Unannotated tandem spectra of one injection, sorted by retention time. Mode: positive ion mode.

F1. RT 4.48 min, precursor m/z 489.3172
86.102 / 35
116.075 / 26
120.086 / 58
121.089 / 7
229.159 / 20
230.162 / 3
233.169 / 100
234.171 / 16
261.163 / 40
262.167 / 8
374.248 / 2
419.228 / 4

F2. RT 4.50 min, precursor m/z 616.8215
136.080 / 24
148.009 / 13
206.122 / 100
207.118 / 27
235.112 / 25
277.194 / 76
373.179 / 20
454.272 / 82
455.264 / 20
462.269 / 18
472.284 / 65
484.252 / 17
502.260 / 15
520.272 / 24

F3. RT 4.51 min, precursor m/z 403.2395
331.212 / 100
332.215 / 17
333.218 / 2

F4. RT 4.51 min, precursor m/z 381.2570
95.091 / 9
103.080 / 26
107.091 / 7
119.091 / 8
121.106 / 9
131.075 / 100
135.122 / 7
143.090 / 10
147.120 / 9
185.100 / 7
185.136 / 11
213.130 / 15
231.140 / 12
379.261 / 12

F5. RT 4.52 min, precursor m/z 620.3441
206.121 / 84
277.194 / 74
373.179 / 64
454.272 / 60
455.271 / 25
464.220 / 30
465.227 / 27
466.235 / 100
467.242 / 45
468.249 / 34
472.283 / 58
473.284 / 18
591.320 / 31
620.335 / 22

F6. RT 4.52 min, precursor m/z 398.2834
95.091 / 6
103.080 / 13
117.096 / 5
131.075 / 92
136.082 / 5
145.104 / 6
159.120 / 5
175.075 / 5
189.116 / 6
331.213 / 100
346.274 / 5
381.311 / 5
395.242 / 6
396.242 / 5

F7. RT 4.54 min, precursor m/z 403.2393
331.212 / 100
332.216 / 16

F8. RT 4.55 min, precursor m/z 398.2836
72.087 / 3
95.091 / 5
103.079 / 12
109.069 / 3
109.108 / 3
120.087 / 4
131.075 / 76
132.079 / 3
133.106 / 5
331.211 / 100
361.290 / 3
363.304 / 3
364.287 / 4
381.318 / 3

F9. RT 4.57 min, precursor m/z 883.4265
250.148 / 8
315.136 / 12
323.095 / 67
324.098 / 14
422.162 / 13
439.189 / 47
440.191 / 14
493.198 / 9
589.256 / 18
590.260 / 8
617.251 / 100
618.255 / 41
619.257 / 9
883.414 / 9

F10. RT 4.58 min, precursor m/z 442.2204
131.078 / 8
137.064 / 100
138.067 / 10
177.059 / 10
201.061 / 16
250.148 / 38
251.152 / 10
256.065 / 10
267.175 / 18
291.071 / 15
323.094 / 60
324.098 / 12
422.161 / 17
439.191 / 18

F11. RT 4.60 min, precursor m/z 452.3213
107.090 / 13
110.076 / 100
137.064 / 38
145.106 / 17
156.081 / 75
159.120 / 20
173.138 / 14
253.199 / 30
255.214 / 13
397.312 / 17
406.308 / 41
407.312 / 15
408.321 / 14
450.299 / 24

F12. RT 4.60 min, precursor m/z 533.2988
86.103 / 11
120.085 / 13
126.026 / 50
131.092 / 20
137.065 / 12
144.106 / 17
145.106 / 12
229.161 / 14
247.172 / 33
407.297 / 13
408.278 / 69
409.279 / 19
531.300 / 14
533.293 / 100

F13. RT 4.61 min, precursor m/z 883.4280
250.147 / 9
298.110 / 12
315.137 / 24
323.094 / 60
324.097 / 12
345.145 / 12
422.160 / 18
439.189 / 64
440.192 / 16
493.201 / 16
589.258 / 18
617.251 / 100
618.253 / 41
883.416 / 14

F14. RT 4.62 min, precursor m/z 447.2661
110.078 / 7
124.081 / 5
134.031 / 3
137.064 / 3
140.112 / 6
145.106 / 4
147.119 / 3
159.121 / 5
163.116 / 3
253.196 / 6
375.238 / 100
376.241 / 22
377.240 / 3
395.298 / 3

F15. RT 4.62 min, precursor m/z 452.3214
110.077 / 100
137.065 / 21
145.106 / 22
147.122 / 23
156.082 / 86
213.168 / 28
253.200 / 39
255.215 / 21
271.208 / 24
339.270 / 20
397.311 / 41
406.308 / 65
415.323 / 26
450.298 / 29

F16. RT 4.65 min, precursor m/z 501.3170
86.103 / 9
98.102 / 33
116.076 / 19
132.086 / 13
134.101 / 17
217.174 / 59
218.177 / 10
229.159 / 8
245.169 / 100
246.172 / 19
273.164 / 51
274.167 / 11
345.148 / 8
363.159 / 5

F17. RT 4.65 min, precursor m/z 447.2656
110.077 / 4
124.081 / 5
133.105 / 3
136.067 / 4
156.082 / 3
159.121 / 4
253.197 / 5
271.211 / 7
375.239 / 97
376.242 / 23
377.245 / 3
397.314 / 3
445.257 / 4
447.259 / 100

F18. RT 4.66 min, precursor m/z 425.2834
123.059 / 13
131.078 / 13
136.080 / 10
159.122 / 14
165.095 / 100
185.136 / 13
187.151 / 10
199.154 / 13
255.102 / 39
257.168 / 16
264.125 / 13
387.252 / 14
423.238 / 14
423.279 / 14

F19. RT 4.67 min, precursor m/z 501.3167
86.102 / 15
98.101 / 25
116.076 / 24
120.085 / 9
126.027 / 10
132.085 / 18
134.102 / 20
217.174 / 56
229.160 / 10
245.168 / 100
246.171 / 20
273.164 / 45
274.166 / 11
337.258 / 11

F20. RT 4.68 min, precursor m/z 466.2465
112.081 / 20
124.117 / 16
147.121 / 16
169.138 / 22
181.138 / 57
225.164 / 100
226.169 / 20
253.159 / 17
273.169 / 20
279.174 / 25
320.088 / 27
331.204 / 21
345.148 / 52
464.281 / 17

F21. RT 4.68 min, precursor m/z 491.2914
120.085 / 3
126.028 / 2
135.123 / 2
147.122 / 2
159.122 / 3
209.136 / 2
304.197 / 2
351.189 / 3
419.264 / 66
420.265 / 18
421.270 / 3
476.249 / 2
489.322 / 2
491.284 / 100

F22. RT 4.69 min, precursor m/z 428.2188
107.091 / 4
123.059 / 10
137.065 / 6
137.100 / 4
145.107 / 5
157.105 / 3
162.116 / 6
165.096 / 100
166.099 / 9
205.062 / 3
253.086 / 6
255.102 / 32
256.086 / 5
276.132 / 5

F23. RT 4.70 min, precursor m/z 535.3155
85.034 / 9
121.107 / 8
126.027 / 27
137.101 / 6
144.106 / 11
213.168 / 5
231.178 / 6
249.189 / 27
250.192 / 6
374.201 / 6
409.310 / 12
410.294 / 68
411.297 / 21
535.307 / 100

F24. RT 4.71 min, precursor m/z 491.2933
86.103 / 3
109.107 / 3
126.026 / 3
159.122 / 3
180.107 / 3
204.068 / 3
367.131 / 23
368.139 / 12
369.147 / 5
419.264 / 100
420.267 / 24
421.276 / 4
433.278 / 3
489.323 / 3

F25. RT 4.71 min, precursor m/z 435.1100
107.090 / 4
124.044 / 4
145.107 / 4
147.121 / 5
162.117 / 4
188.038 / 4
228.051 / 90
229.059 / 100
230.063 / 15
231.054 / 5
253.197 / 6
397.313 / 5
417.093 / 7
435.104 / 14

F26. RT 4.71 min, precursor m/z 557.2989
126.028 / 14
144.107 / 14
148.009 / 100
192.106 / 51
288.197 / 22
305.189 / 17
373.201 / 38
396.186 / 21
428.212 / 20
432.276 / 29
433.282 / 11
498.213 / 35
554.248 / 61
555.250 / 32

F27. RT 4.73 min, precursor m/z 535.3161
85.034 / 17
107.091 / 8
121.106 / 12
126.027 / 45
133.106 / 8
144.106 / 14
147.121 / 9
213.167 / 8
249.188 / 36
409.306 / 16
410.293 / 100
411.296 / 26
463.289 / 29
464.291 / 10

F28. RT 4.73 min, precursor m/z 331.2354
93.076 / 14
95.092 / 13
105.075 / 18
131.090 / 11
135.122 / 16
149.137 / 12
159.121 / 12
161.135 / 16
185.136 / 15
228.051 / 100
229.054 / 16
283.054 / 14
313.219 / 15
329.062 / 33

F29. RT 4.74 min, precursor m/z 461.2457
110.075 / 6
116.074 / 6
121.107 / 7
126.028 / 14
144.106 / 10
145.107 / 8
228.051 / 15
229.054 / 8
315.086 / 7
331.213 / 17
334.130 / 9
389.218 / 100
390.221 / 22
403.232 / 10

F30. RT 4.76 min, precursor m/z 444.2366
135.120 / 7
137.064 / 100
138.068 / 8
176.051 / 6
179.074 / 7
243.214 / 18
244.216 / 6
250.146 / 21
251.150 / 6
267.174 / 17
319.064 / 8
323.095 / 5
351.089 / 29
352.091 / 6

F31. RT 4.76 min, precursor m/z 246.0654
130.034 / 18
158.065 / 58
159.031 / 13
160.079 / 18
169.055 / 39
174.043 / 20
175.050 / 18
183.071 / 20
200.055 / 17
202.036 / 100
203.042 / 53
204.051 / 38
216.051 / 39
228.051 / 49

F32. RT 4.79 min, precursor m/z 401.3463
72.087 / 19
95.091 / 18
109.107 / 18
155.112 / 11
228.051 / 12
242.180 / 11
267.235 / 14
331.214 / 12
348.292 / 51
365.318 / 26
366.303 / 100
367.304 / 20
383.330 / 66
384.317 / 30

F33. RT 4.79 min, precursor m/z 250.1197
79.061 / 2
107.041 / 3
109.057 / 2
134.051 / 49
152.064 / 5
165.027 / 15
167.027 / 4
182.054 / 100
183.056 / 7
184.049 / 3
194.056 / 5
250.116 / 5

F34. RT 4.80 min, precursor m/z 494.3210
136.079 / 17
186.154 / 16
245.157 / 39
258.189 / 19
287.168 / 57
304.195 / 24
312.198 / 100
313.188 / 41
323.143 / 17
330.209 / 71
331.212 / 17
367.131 / 14
376.214 / 25
491.284 / 17

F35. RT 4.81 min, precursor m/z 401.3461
72.087 / 23
95.092 / 19
107.091 / 14
109.107 / 15
228.051 / 18
242.178 / 14
267.236 / 14
348.291 / 36
349.292 / 12
365.320 / 23
366.303 / 100
367.304 / 30
383.330 / 59
384.315 / 41

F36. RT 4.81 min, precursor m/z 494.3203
134.065 / 15
136.080 / 21
165.060 / 14
245.156 / 24
258.189 / 22
287.168 / 38
312.199 / 100
313.188 / 40
330.208 / 57
331.084 / 46
331.211 / 15
367.130 / 28
376.214 / 30
412.289 / 14

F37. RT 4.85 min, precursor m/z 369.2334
105.075 / 20
107.089 / 15
119.090 / 20
133.106 / 18
145.105 / 36
147.121 / 24
157.107 / 19
159.122 / 40
171.120 / 14
199.153 / 22
211.152 / 15
213.168 / 31
355.266 / 100
369.230 / 70

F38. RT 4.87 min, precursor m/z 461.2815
389.254 / 92
390.257 / 20
391.258 / 2
461.275 / 100

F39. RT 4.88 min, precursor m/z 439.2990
85.034 / 34
103.081 / 23
123.048 / 63
131.075 / 100
132.079 / 9
137.065 / 13
163.079 / 9
231.117 / 9
249.190 / 21
277.183 / 53
278.186 / 10
379.216 / 11
382.320 / 15
400.335 / 9

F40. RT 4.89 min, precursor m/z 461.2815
389.254 / 100
390.257 / 23
391.259 / 3

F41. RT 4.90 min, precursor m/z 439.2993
85.035 / 9
103.081 / 22
123.049 / 14
131.075 / 100
132.077 / 10
137.065 / 25
231.118 / 5
249.188 / 6
254.199 / 6
277.184 / 13
308.072 / 12
351.091 / 9
382.322 / 10
400.328 / 6

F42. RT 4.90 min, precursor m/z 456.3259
103.080 / 7
131.075 / 43
132.077 / 3
331.211 / 2
389.254 / 100
454.331 / 4

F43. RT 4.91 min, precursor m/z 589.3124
299.143 / 7
346.195 / 9
348.210 / 17
392.200 / 12
405.207 / 6
406.215 / 15
421.238 / 20
422.242 / 6
447.217 / 7
464.220 / 100
465.227 / 95
466.233 / 41
467.237 / 8
589.304 / 36

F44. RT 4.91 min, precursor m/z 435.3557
103.080 / 26
107.091 / 24
131.075 / 82
145.105 / 30
146.032 / 29
147.121 / 24
159.122 / 30
173.137 / 27
215.185 / 26
253.198 / 50
281.229 / 40
381.317 / 100
382.323 / 29
399.329 / 50

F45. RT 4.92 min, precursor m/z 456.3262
103.081 / 8
117.096 / 2
131.075 / 36
132.078 / 3
189.116 / 2
331.213 / 2
351.190 / 3
389.253 / 100
454.332 / 2

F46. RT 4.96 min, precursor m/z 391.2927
107.091 / 33
119.090 / 35
133.107 / 40
135.122 / 29
145.105 / 38
147.121 / 74
159.121 / 42
161.138 / 62
207.142 / 32
211.152 / 34
247.173 / 34
261.188 / 35
353.251 / 36
355.266 / 100

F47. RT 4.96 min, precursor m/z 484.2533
126.027 / 4
131.075 / 6
133.105 / 3
147.122 / 3
287.060 / 4
345.147 / 16
346.149 / 5
359.164 / 100
360.166 / 31
361.168 / 3
464.289 / 3
465.284 / 3
481.117 / 3
484.250 / 4

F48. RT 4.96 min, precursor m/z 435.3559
109.106 / 23
133.106 / 24
145.106 / 37
147.122 / 28
159.121 / 34
199.154 / 30
213.167 / 31
241.198 / 33
253.198 / 43
255.215 / 26
381.318 / 100
382.323 / 26
399.329 / 100
400.332 / 35

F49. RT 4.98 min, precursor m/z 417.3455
107.090 / 31
133.106 / 32
135.122 / 25
145.105 / 28
159.121 / 45
213.168 / 49
227.184 / 33
229.059 / 34
255.215 / 25
302.146 / 40
381.319 / 100
382.323 / 30
399.329 / 76
400.334 / 26

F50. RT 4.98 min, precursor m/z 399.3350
109.107 / 16
133.106 / 19
145.107 / 27
147.122 / 17
157.105 / 14
159.121 / 23
161.136 / 16
185.138 / 15
199.153 / 15
213.168 / 35
227.183 / 15
381.318 / 100
382.323 / 25
399.331 / 16

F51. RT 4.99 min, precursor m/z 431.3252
121.106 / 24
133.107 / 31
145.106 / 25
146.032 / 37
147.121 / 23
159.122 / 45
173.137 / 24
213.168 / 49
253.198 / 24
255.212 / 27
381.317 / 35
399.329 / 36
413.307 / 100
414.313 / 26

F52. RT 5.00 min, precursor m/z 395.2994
70.072 / 34
147.085 / 56
151.080 / 43
163.080 / 65
175.080 / 47
175.115 / 40
227.183 / 38
245.194 / 68
255.178 / 34
273.188 / 51
330.246 / 87
359.273 / 95
360.259 / 51
377.284 / 100

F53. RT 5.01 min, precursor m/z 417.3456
107.091 / 32
133.105 / 29
145.107 / 38
159.122 / 37
173.137 / 32
185.138 / 21
187.152 / 23
199.152 / 28
213.168 / 41
253.197 / 24
255.215 / 34
381.318 / 100
382.321 / 32
399.327 / 62

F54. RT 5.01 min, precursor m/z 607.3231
148.080 / 31
166.091 / 100
167.094 / 10
168.107 / 11
180.106 / 9
273.163 / 18
291.174 / 37
293.189 / 9
299.143 / 6
452.220 / 6
480.216 / 13
481.221 / 6
482.230 / 9
587.287 / 7

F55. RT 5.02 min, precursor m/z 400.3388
105.076 / 30
107.090 / 27
109.106 / 22
119.089 / 22
133.107 / 29
145.106 / 51
147.121 / 26
159.120 / 39
171.123 / 23
213.169 / 41
227.183 / 25
254.206 / 19
381.319 / 100
382.321 / 30

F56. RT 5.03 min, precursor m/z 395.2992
147.085 / 68
151.080 / 50
157.106 / 34
163.080 / 65
175.080 / 46
175.117 / 37
227.184 / 36
245.195 / 66
255.178 / 38
273.188 / 46
330.246 / 95
359.273 / 93
360.259 / 49
377.283 / 100

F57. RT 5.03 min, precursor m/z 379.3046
72.087 / 9
95.091 / 15
109.106 / 16
113.066 / 12
133.107 / 10
147.085 / 10
163.078 / 9
171.123 / 9
245.194 / 11
263.203 / 10
344.262 / 18
361.289 / 16
362.272 / 32
379.299 / 100

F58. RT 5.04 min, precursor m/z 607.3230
148.080 / 32
149.084 / 4
166.091 / 100
167.094 / 10
168.106 / 5
180.106 / 3
273.164 / 20
274.167 / 4
291.174 / 33
292.177 / 6
293.189 / 4
357.147 / 5
480.215 / 3
482.231 / 8

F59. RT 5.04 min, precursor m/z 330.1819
81.077 / 9
95.092 / 8
121.108 / 9
139.026 / 14
141.133 / 14
208.173 / 49
209.177 / 11
225.135 / 100
226.140 / 14
226.185 / 9
242.032 / 7
260.040 / 11
270.154 / 7
330.178 / 7

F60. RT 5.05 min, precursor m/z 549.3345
184.078 / 3
355.265 / 3
381.314 / 4
399.327 / 3
422.135 / 3
427.194 / 3
445.206 / 5
463.219 / 4
477.308 / 27
478.311 / 7
546.316 / 3
546.355 / 3
547.362 / 22
549.327 / 100

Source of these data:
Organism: Mus musculus
Acquired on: impact
Extract: 50% methanol
Time: day 7 post-infection
Material: feces
Infection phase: post
Latitude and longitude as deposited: 32.84 N, 117.26 W
Treatment: Trypanosoma cruzi infection (CL+Luc)
Method: LC-MS C18 positive ESI, maXis Impact
Health: Chagas disease (infected)
